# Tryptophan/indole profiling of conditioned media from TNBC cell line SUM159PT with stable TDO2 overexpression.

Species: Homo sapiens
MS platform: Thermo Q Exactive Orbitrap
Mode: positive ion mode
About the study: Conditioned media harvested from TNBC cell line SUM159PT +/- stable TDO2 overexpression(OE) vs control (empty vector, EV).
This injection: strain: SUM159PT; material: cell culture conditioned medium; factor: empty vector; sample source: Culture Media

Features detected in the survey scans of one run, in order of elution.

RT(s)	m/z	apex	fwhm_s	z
49	138.995	2.4e4	5	-
49	114.967	2.1e4	5	-
49	318.079	2.1e4	4	-
49	203.114	7.7e4	2	-
50	340.099	2.3e5	2	1
50	228.097	7.5e4	2	-
50	187.108	7.2e4	3	-
50	222.087	2.5e4	2	-
50	154.967	1.8e4	6	-
50	258.144	2.6e5	2	-
50	170.117	2.1e5	2	-
50	267.108	1.2e5	2	-
50	200.013	8.1e4	4	-
50	276.064	7.4e4	2	-
50	176.972	6.9e4	7	-
50	227.982	5.6e4	7	-
50	100.033	4.9e4	6	-
50	224.995	4.9e4	3	-
50	157.011	3.2e4	2	-
50	141.051	2.9e4	6	-
50	167.107	2.8e4	11	-
50	108.517	2.7e4	5	-
50	155.994	2.5e4	6	-
50	235.169	2.2e4	6	-
50	214.002	2.1e4	2	-
50	173.117	2.1e4	5	-
50	181.122	1.6e4	3	-
50	111.039	2.7e5	7	-
50	219.134	2.5e5	2	-
50	251.100	2.1e5	2	-
50	145.134	6.2e4	2	-
50	116.966	4.2e4	6	-
50	255.231	3.1e4	12	-
50	224.011	2.8e4	5	-
50	83.063	2.7e4	6	-
50	233.107	2.5e4	2	-
50	236.998	2.2e4	2	-
51	277.175	2.3e5	2	-
51	205.118	2.3e5	2	-
51	139.092	1.1e5	2	-
51	242.015	7.9e4	2	-
51	151.075	3.1e4	3	-
51	71.029	2.1e4	6	-
51	122.071	2.0e4	2	-
51	88.023	2.6e5	6	-
51	174.087	1.4e5	2	-
51	277.102	1.4e5	2	-
51	100.039	1.1e5	55	-
51	97.514	9.4e4	7	-
51	143.082	5.5e4	3	-
51	179.093	5.1e4	8	-
51	125.096	2.6e4	10	-
51	97.065	2.0e4	4	-
52	206.048	5.1e5	2	-
52	158.003	5.0e5	7	-
52	75.055	3.8e5	57	-
52	194.048	3.6e5	2	-
52	141.066	2.4e5	1	-
52	91.028	1.0e5	6	-
52	128.019	8.4e4	11	-
52	100.510	7.8e4	6	-
52	99.014	7.7e4	3	-
52	269.080	4.4e4	2	-
52	141.091	4.4e4	13	-
52	180.990	3.7e4	5	-
52	87.004	3.4e4	6	-
52	111.055	3.4e4	11	-
52	110.009	3.3e4	8	-
52	183.989	2.9e4	6	-
52	143.070	2.7e4	11	-
52	91.050	2.4e4	6	-
52	157.122	1.9e4	3	-
52	180.159	1.9e4	4	-
52	137.096	1.9e4	8	-
52	116.972	1.8e4	5	-
52	92.071	1.7e4	3	-
52	186.956	1.6e5	7	-
52	268.103	9.6e4	1	-
52	130.602	5.6e4	2	-
52	95.085	5.1e4	11	-
52	216.030	4.9e4	2	-
52	122.019	4.7e4	6	-
52	84.960	4.5e4	7	-
52	85.065	4.3e4	12	-
52	156.966	2.8e4	6	-
52	139.963	2.6e4	5	-
52	195.138	2.3e4	11	-
52	97.040	2.1e4	10	-
52	214.014	5.8e5	1	-
52	156.102	3.9e5	1	-
52	191.048	2.7e5	1	-
53	146.092	5.2e5	1	-
53	203.102	4.5e5	2	-
53	248.113	2.6e5	2	-
53	140.068	1.9e5	3	-
53	280.048	1.7e5	2	-
53	245.076	5.2e5	1	-
53	212.004	3.5e5	2	-
53	221.059	3.5e5	2	-
53	250.134	2.9e5	1	-
53	230.113	2.6e5	1	-
53	144.102	2.2e5	2	-
53	219.097	1.9e5	2	-
53	70.065	1.5e5	4	-
53	88.112	1.5e5	1	-
53	134.081	1.4e5	2	-
53	74.024	1.3e5	1	-
53	233.113	1.3e5	1	-
53	85.028	1.1e5	2	-
53	128.071	9.6e4	9	-
53	330.073	8.3e4	2	-
53	102.124	5.9e5	1	-
53	262.128	5.0e5	1	-
53	258.108	5.0e5	1	-
53	286.139	4.7e5	1	-
53	202.180	4.7e5	1	-
53	102.055	4.6e5	2	-
53	229.154	4.4e5	1	-
53	178.053	4.3e5	1	-
53	313.052	4.3e5	1	-
53	251.069	4.2e5	1	-
53	160.043	3.9e5	1	-
53	279.100	3.9e5	1	-
53	144.605	3.9e5	1	-
53	121.040	3.8e5	2	-
53	168.065	3.7e5	1	-
53	102.132	3.6e5	1	-
53	124.039	3.5e5	1	-
53	175.024	3.3e5	1	-
53	322.076	3.2e5	1	-
53	158.092	3.2e5	1	-
53	286.150	3.0e5	1	-
53	203.139	2.9e5	1	-
53	288.202	2.9e5	1	-
53	245.113	2.9e5	2	-
53	86.096	2.8e5	2	-
53	213.123	2.8e5	2	-
53	273.107	2.7e5	1	-
53	244.129	2.7e5	1	-
53	230.102	2.6e5	1	-
53	88.039	2.6e5	4	-
53	281.074	2.6e5	1	-
53	74.096	2.4e5	2	-
53	271.000	2.0e5	2	-
53	334.975	2.0e5	2	-
53	111.531	1.8e5	1	-
53	216.050	1.8e5	2	-
53	260.196	1.6e5	2	-
53	133.515	1.6e5	2	-
53	158.154	1.6e5	2	-
53	250.037	1.5e5	1	-
53	245.149	1.5e5	1	-
53	162.076	1.5e5	1	-
53	172.133	1.3e5	1	-
53	219.080	1.3e5	1	-
53	318.998	1.2e5	1	-
53	142.086	1.1e5	2	-
53	120.536	1.1e5	1	-
53	194.084	1.1e5	2	-
53	178.086	1.1e5	1	-
53	162.112	1.1e5	2	-
53	132.011	1.0e5	1	-
53	335.977	9.2e4	2	-
53	313.023	9.0e4	1	-
53	144.065	8.6e4	2	-
53	128.986	8.4e4	2	-
53	264.045	6.5e4	1	-
53	125.071	5.6e4	13	-
53	126.055	5.2e4	3	-
53	127.075	5.2e4	8	-
53	151.018	4.8e4	3	-
54	205.118	4.6e5	1	-
54	233.149	4.5e5	1	-
54	91.054	3.8e5	1	-
54	121.065	3.6e5	1	-
54	311.123	3.3e5	1	-
54	95.049	3.3e5	1	-
54	261.660	3.1e5	2	2
54	229.974	3.1e5	1	-
54	183.078	2.4e5	1	-
54	134.534	2.3e5	1	-
54	363.024	2.0e5	1	-
54	354.029	1.9e5	1	-
54	242.998	1.9e5	2	-
54	106.023	1.6e5	2	-
54	132.065	1.2e5	2	-
54	334.070	1.1e5	1	-
54	100.022	1.1e5	2	-
54	255.028	1.1e5	2	-
54	260.972	1.1e5	2	-
54	193.058	1.0e5	2	-
54	117.066	8.1e4	56	-
54	202.987	7.6e4	2	-
54	188.023	7.2e4	3	-
54	155.974	7.1e4	4	-
54	242.982	4.2e4	4	-
54	77.043	4.2e4	18	-
54	233.982	5.4e5	2	-
54	159.028	4.1e5	2	-
54	374.105	3.9e5	2	-
54	115.028	3.4e5	4	-
54	275.008	2.6e5	3	-
54	246.055	1.6e5	3	-
54	174.034	1.5e5	5	-
54	170.977	1.4e5	3	-
54	114.055	1.4e5	2	-
54	174.991	1.3e5	3	-
54	103.520	1.2e5	3	-
54	156.023	1.2e5	3	-
54	170.012	9.8e4	3	-
54	174.014	9.5e4	2	-
54	195.061	7.6e4	3	-
54	208.063	7.5e4	3	-
54	113.060	6.9e4	17	-
54	154.028	6.9e4	2	-
54	193.029	6.4e4	4	-
54	295.059	5.4e4	2	-
54	174.124	3.7e5	2	-
54	138.066	3.4e5	2	-
54	180.077	3.1e5	2	-
54	212.053	2.1e5	1	-
54	232.129	2.0e5	2	-
54	190.071	1.8e5	1	-
54	130.526	9.6e4	3	-
54	199.084	9.4e4	2	-
54	185.985	7.4e4	3	-
54	211.039	7.4e4	3	-
55	141.959	5.2e5	38	-
55	205.050	3.0e5	1	-
55	87.044	2.9e5	2	-
55	135.003	2.6e5	3	-
55	159.969	2.0e5	44	-
55	126.536	1.2e5	4	-
55	107.040	1.1e5	4	-
55	140.011	8.4e4	18	-
55	203.052	7.7e4	4	-
55	200.040	4.7e4	2	-
55	181.053	1.6e5	2	-
55	202.029	1.2e5	5	-
55	89.071	4.7e4	11	-
55	198.971	2.7e4	3	-
55	151.096	2.5e4	4	-
55	354.078	4.3e5	2	1
55	191.055	8.4e4	2	-
55	80.948	6.5e4	4	-
55	172.977	6.2e4	11	-
55	143.034	5.7e4	2	-
55	139.075	2.9e4	5	-
55	139.963	2.4e4	3	-
55	151.112	1.8e4	3	-
56	172.956	2.9e5	22	-
56	120.023	2.5e5	3	-
56	158.081	2.0e5	2	-
56	200.972	9.7e4	55	-
56	221.092	7.5e4	1	-
56	213.983	7.4e4	17	-
56	376.060	7.4e4	2	-
56	87.004	5.0e4	5	-
56	172.018	4.1e4	8	-
56	181.993	3.0e4	7	-
56	187.000	2.9e4	4	-
56	143.070	2.8e4	4	-
56	139.112	2.3e4	4	-
56	154.967	2.2e4	3	-
56	199.169	2.0e4	3	-
56	83.085	1.9e4	3	-
56	129.102	9.1e4	1	-
56	176.092	4.9e4	3	-
56	297.057	4.8e4	1	-
56	90.091	2.1e4	2	-
57	69.070	1.7e5	2	-
57	170.092	1.5e5	2	-
57	201.033	7.9e4	2	-
57	142.948	5.4e4	9	-
57	159.006	2.0e4	3	-
57	174.124	2.4e5	2	-
57	194.117	9.1e4	5	-
57	383.695	5.1e4	3	-
57	215.979	3.4e4	6	-
57	108.517	2.6e4	4	-
57	195.099	2.1e4	2	-
57	165.982	2.0e4	2	-
57	264.101	7.2e4	2	-
57	210.043	7.0e4	2	-
58	101.023	4.4e5	2	-
58	262.037	3.7e5	2	1
58	233.113	3.0e5	2	-
58	247.128	2.1e5	2	-
58	198.007	1.7e5	2	-
58	229.118	1.4e5	2	-
58	213.979	9.6e4	2	-
58	255.006	8.1e4	2	-
58	284.019	5.9e4	2	-
58	94.065	4.8e4	7	-
58	239.033	4.3e4	2	-
58	140.534	4.2e4	2	-
58	248.034	4.2e4	3	-
58	181.008	2.9e4	2	-
58	138.055	1.9e4	2	-
58	104.071	2.6e5	2	-
58	110.522	1.7e5	4	-
58	99.014	1.2e5	3	-
58	220.081	7.2e4	2	-
58	180.159	2.4e4	4	-
58	140.985	1.9e4	2	-
58	294.154	4.7e5	2	1
58	261.144	1.8e5	2	-
58	276.144	1.5e5	2	-
58	237.086	5.7e4	1	-
58	283.001	3.4e4	4	-
59	202.118	4.2e5	2	-
59	201.087	1.4e5	2	-
59	154.048	6.0e4	2	-
59	320.090	5.9e4	2	-
59	121.966	4.0e4	21	-
59	72.044	2.9e4	45	-
59	227.200	2.7e4	4	-
59	195.968	2.3e4	17	-
59	99.055	1.3e5	60	-
59	126.103	1.1e5	16	-
59	403.229	1.1e5	1	-
59	294.057	7.7e4	2	-
59	98.071	7.5e4	43	-
59	216.054	4.6e4	1	-
59	111.092	4.2e4	29	-
59	127.075	4.0e4	5	-
59	144.024	3.1e4	6	-
59	277.061	2.9e4	2	-
59	157.085	2.8e4	10	-
59	234.170	2.5e4	7	-
59	97.028	2.4e4	5	-
59	185.153	2.3e4	4	-
59	235.169	2.0e4	2	-
59	213.185	2.0e4	4	-
59	89.507	4.7e5	2	-
59	151.062	4.0e5	2	-
59	154.084	3.6e5	1	-
59	70.013	3.6e5	3	-
59	176.066	2.2e5	1	-
59	279.159	1.6e5	70	1
59	477.103	1.1e5	1	-
59	75.031	1.1e5	1	-
59	140.082	1.1e5	3	-
59	174.953	9.7e4	18	-
59	173.128	8.2e4	1	-
59	370.200	8.2e4	1	-
59	163.042	8.1e4	3	-
59	257.080	7.9e4	1	-
59	232.026	7.9e4	3	-
59	149.953	6.7e4	49	-
59	155.994	6.2e4	33	-
59	128.118	6.0e4	5	-
59	103.087	5.8e4	28	-
59	73.028	5.8e4	2	-
59	138.995	5.2e4	32	-
59	283.263	5.0e4	51	-
59	168.016	4.9e4	4	-
59	234.956	4.7e4	19	-
59	98.060	4.5e4	39	-
59	68.993	4.4e4	4	-
59	142.097	4.2e4	4	-
59	88.509	4.2e4	3	-
59	283.069	4.0e4	7	-
59	344.014	3.9e4	16	-
59	124.041	3.5e4	4	-
59	228.232	3.3e4	6	-
59	102.066	3.0e4	18	-
59	113.107	3.0e4	6	-
59	389.988	2.9e4	12	-
59	72.937	2.8e4	28	-
59	375.994	2.6e4	7	-
59	110.519	2.4e4	2	-
60	308.206	1.7e5	2	-
60	73.532	8.2e4	4	-
60	141.051	5.5e4	6	-
60	90.008	4.7e4	2	-
60	91.024	4.1e4	8	-
60	129.979	2.7e4	38	-
60	193.930	2.6e4	10	-
60	103.955	2.5e4	5	-
60	176.037	2.1e5	2	-
60	172.133	1.5e5	2	-
60	234.133	9.4e4	2	-
60	127.087	3.1e4	43	-
60	116.082	2.2e4	23	-
60	236.930	2.1e4	8	-
60	330.129	1.2e5	1	-
60	146.980	1.1e5	20	-
60	139.050	1.1e5	11	-
60	221.095	8.3e4	1	-
60	251.106	8.2e4	1	-
60	174.022	7.2e4	2	-
60	257.113	4.4e4	2	-
60	124.041	3.6e4	5	-
60	217.104	3.0e4	8	-
60	189.959	2.9e4	10	-
60	189.980	2.9e4	20	-
60	103.039	2.4e4	4	-
60	140.995	1.9e4	5	-
60	168.990	1.8e4	11	-
